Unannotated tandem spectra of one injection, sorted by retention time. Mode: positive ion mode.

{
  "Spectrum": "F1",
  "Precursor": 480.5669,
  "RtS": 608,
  "data": {"135.113": 5.9, "159.112": 7.3, "162.940": 5.1, "189.015": 4.7, "222.117": 5.4, "240.119": 5.4, "255.281": 5.4, "295.162": 4.8, "302.145": 4.6, "317.142": 4.8, "334.816": 5.1, "388.242": 5.5, "398.453": 4.7, "413.268": 100.0, "414.272": 14.2, "415.275": 7.5, "476.709": 5.4, "477.713": 5.2, "478.317": 3.5}
}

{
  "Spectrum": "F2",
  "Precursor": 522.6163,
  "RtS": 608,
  "data": {"93.907": 32.7, "184.892": 42.1, "252.877": 60.8, "268.295": 43.0, "269.294": 48.6, "270.307": 72.0, "301.145": 56.1, "303.224": 37.4, "306.320": 43.9, "307.198": 35.5, "320.867": 31.8, "322.863": 53.3, "328.185": 34.6, "334.878": 47.7, "341.153": 49.5, "342.422": 35.5, "386.867": 40.2, "388.844": 53.3, "413.263": 82.3, "414.296": 37.4, "416.417": 34.6, "452.398": 37.4, "456.834": 50.5, "481.302": 57.0, "482.281": 39.2, "519.391": 37.4, "519.482": 33.6, "519.831": 36.5, "520.353": 35.5, "520.587": 100.0}
}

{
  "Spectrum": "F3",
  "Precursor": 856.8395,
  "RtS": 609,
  "data": {"158.966": 4.9, "226.952": 4.6, "310.174": 5.0, "362.928": 4.9, "374.230": 5.0, "382.810": 5.1, "382.853": 7.8, "402.839": 4.9, "413.271": 9.5, "414.262": 6.5, "446.890": 5.8, "447.922": 5.6, "460.271": 5.3, "466.015": 4.6, "466.532": 100.0, "467.313": 4.6, "467.535": 40.4, "468.544": 7.8, "470.546": 4.6, "473.837": 4.9, "486.351": 13.3, "487.358": 9.0, "496.313": 4.6, "556.799": 5.4, "566.894": 5.4, "582.871": 6.3, "606.843": 5.4, "694.487": 5.3, "739.507": 4.9, "786.577": 5.1, "814.619": 5.0, "835.646": 4.6, "852.704": 4.7, "854.547": 6.7, "854.681": 5.5, "855.036": 5.8}
}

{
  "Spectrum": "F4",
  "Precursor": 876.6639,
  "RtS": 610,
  "data": {"158.964": 11.4, "220.938": 4.4, "226.950": 4.3, "231.111": 4.7, "242.091": 5.5, "260.095": 4.1, "262.876": 4.3, "284.826": 4.1, "305.095": 8.2, "312.851": 4.3, "360.869": 4.8, "362.940": 4.3, "374.227": 7.0, "375.233": 5.4, "397.223": 5.4, "413.265": 4.6, "414.263": 5.1, "420.863": 4.3, "467.086": 4.5, "480.550": 6.4, "480.742": 5.3, "482.318": 6.2, "482.533": 6.7, "483.293": 4.1, "485.256": 4.2, "486.032": 4.7, "486.356": 100.0, "487.358": 39.8, "488.363": 18.1, "572.383": 4.5, "679.719": 4.7, "756.561": 4.8, "770.850": 4.1, "809.023": 4.3, "813.087": 5.1, "873.628": 9.8}
}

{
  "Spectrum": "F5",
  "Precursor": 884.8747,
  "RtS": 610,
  "data": {"147.063": 5.1, "205.118": 5.5, "216.919": 6.2, "226.953": 16.3, "243.154": 5.1, "270.235": 5.9, "301.149": 4.9, "320.861": 4.9, "328.131": 6.2, "333.098": 5.5, "339.135": 4.9, "381.115": 5.1, "381.309": 5.7, "413.271": 8.9, "414.267": 9.8, "414.377": 5.4, "430.245": 4.9, "430.926": 5.2, "431.063": 5.4, "489.095": 5.5, "491.329": 5.4, "492.017": 5.7, "493.312": 5.1, "493.573": 6.6, "494.566": 100.0, "495.299": 19.5, "495.383": 8.9, "495.571": 33.0, "496.306": 11.6, "496.582": 16.0, "504.845": 6.2, "613.884": 7.8, "727.896": 7.1, "813.791": 6.1, "881.547": 5.5, "882.660": 5.4}
}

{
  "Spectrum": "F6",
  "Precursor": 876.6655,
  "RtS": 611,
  "data": {"200.950": 4.7, "226.948": 9.1, "233.087": 5.0, "305.096": 5.1, "311.922": 4.9, "320.860": 4.9, "323.106": 4.2, "374.230": 12.2, "375.234": 7.9, "410.476": 7.3, "412.236": 5.0, "413.271": 18.0, "418.829": 4.5, "421.207": 5.7, "424.889": 4.6, "430.910": 5.3, "431.902": 5.0, "446.264": 6.3, "464.659": 5.3, "480.547": 7.6, "484.541": 4.9, "484.856": 4.6, "485.049": 5.1, "486.355": 100.0, "486.422": 5.2, "486.501": 4.6, "487.359": 12.3, "488.360": 11.4, "494.563": 4.6, "560.897": 4.5, "592.810": 4.4, "608.879": 4.4, "615.893": 4.7, "619.414": 4.4, "746.777": 5.3, "873.616": 5.1}
}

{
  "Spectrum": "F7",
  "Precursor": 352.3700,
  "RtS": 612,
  "data": {"100.075": 47.4, "199.961": 45.3, "207.075": 39.0, "226.949": 31.6, "238.918": 42.1, "244.817": 49.5, "259.845": 42.1, "284.807": 40.0, "287.175": 44.2, "314.188": 100.0, "322.359": 53.7, "342.209": 43.2}
}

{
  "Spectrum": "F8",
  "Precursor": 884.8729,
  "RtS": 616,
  "data": {"99.053": 5.9, "135.137": 5.9, "158.958": 6.8, "226.950": 25.5, "320.869": 6.1, "321.863": 5.8, "339.134": 5.5, "350.874": 6.9, "358.215": 5.4, "362.926": 6.2, "391.263": 6.6, "413.261": 10.7, "427.282": 5.6, "430.922": 9.4, "472.901": 5.6, "476.748": 6.3, "491.337": 10.9, "492.552": 6.3, "493.567": 5.9, "494.568": 100.0, "495.297": 5.6, "495.565": 38.2, "496.242": 6.8, "496.578": 15.1, "497.579": 6.6, "566.908": 5.9, "583.879": 5.6, "608.943": 7.9, "678.769": 6.3, "746.744": 6.1, "747.811": 6.3, "767.774": 6.3, "783.839": 6.9, "821.596": 5.9, "881.622": 7.5, "882.598": 6.6}
}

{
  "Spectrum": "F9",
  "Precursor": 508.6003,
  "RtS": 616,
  "data": {"122.095": 37.3, "133.106": 56.4, "158.972": 47.3, "184.898": 57.3, "238.890": 34.5, "252.869": 35.5, "256.303": 40.0, "263.124": 34.5, "268.298": 38.2, "306.899": 60.9, "307.180": 33.6, "371.171": 41.8, "374.899": 41.8, "395.842": 41.8, "396.334": 42.7, "413.265": 100.0, "446.326": 40.0, "449.776": 31.8, "453.778": 44.5, "460.164": 39.1, "492.562": 47.3, "503.556": 34.5, "506.508": 35.5, "506.564": 59.1}
}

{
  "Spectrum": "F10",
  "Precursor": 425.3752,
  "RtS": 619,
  "data": {"119.087": 58.9, "156.987": 72.1, "218.925": 57.4, "231.013": 61.8, "244.845": 79.4, "247.850": 55.9, "285.231": 64.7, "286.992": 58.9, "292.953": 53.0, "310.335": 60.3, "327.363": 54.4, "328.123": 61.8, "328.888": 53.0, "342.219": 100.0, "346.359": 64.7, "354.263": 64.7, "357.150": 53.0, "360.323": 55.9, "361.802": 58.9, "363.208": 53.0, "421.937": 53.0, "422.293": 78.0, "423.193": 61.8}
}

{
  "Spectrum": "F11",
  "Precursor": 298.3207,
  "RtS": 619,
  "data": {"95.081": 43.0, "98.099": 43.0, "106.904": 56.9, "129.988": 55.9, "132.015": 41.9, "173.171": 50.5, "183.148": 41.9, "184.888": 100.0, "202.057": 47.3, "236.903": 44.1, "256.256": 41.9, "258.276": 43.0, "282.265": 45.1}
}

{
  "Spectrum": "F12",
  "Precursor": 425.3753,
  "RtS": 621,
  "data": {"90.978": 82.3, "117.136": 74.2, "132.986": 92.0, "194.943": 61.3, "239.129": 72.6, "243.730": 58.1, "288.908": 100.0, "288.930": 64.5, "296.331": 82.3, "303.243": 56.5, "308.908": 67.7, "309.080": 75.8, "313.127": 58.1, "328.666": 71.0, "355.357": 83.9, "355.796": 87.1, "357.156": 53.2, "360.319": 58.1, "382.287": 62.9, "390.227": 72.6, "404.692": 58.1, "405.341": 56.5, "415.384": 53.2, "420.166": 45.2, "421.719": 74.2}
}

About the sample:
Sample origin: Cyanobacteria
Acquired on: maXis
Study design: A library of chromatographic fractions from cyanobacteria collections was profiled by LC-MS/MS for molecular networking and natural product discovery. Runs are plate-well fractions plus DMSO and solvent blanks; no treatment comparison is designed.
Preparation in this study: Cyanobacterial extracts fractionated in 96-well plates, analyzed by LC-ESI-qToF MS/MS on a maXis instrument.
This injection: method: LC-ESI-qToF MS/MS, maXis
Project: Cyanobacteria
MassIVE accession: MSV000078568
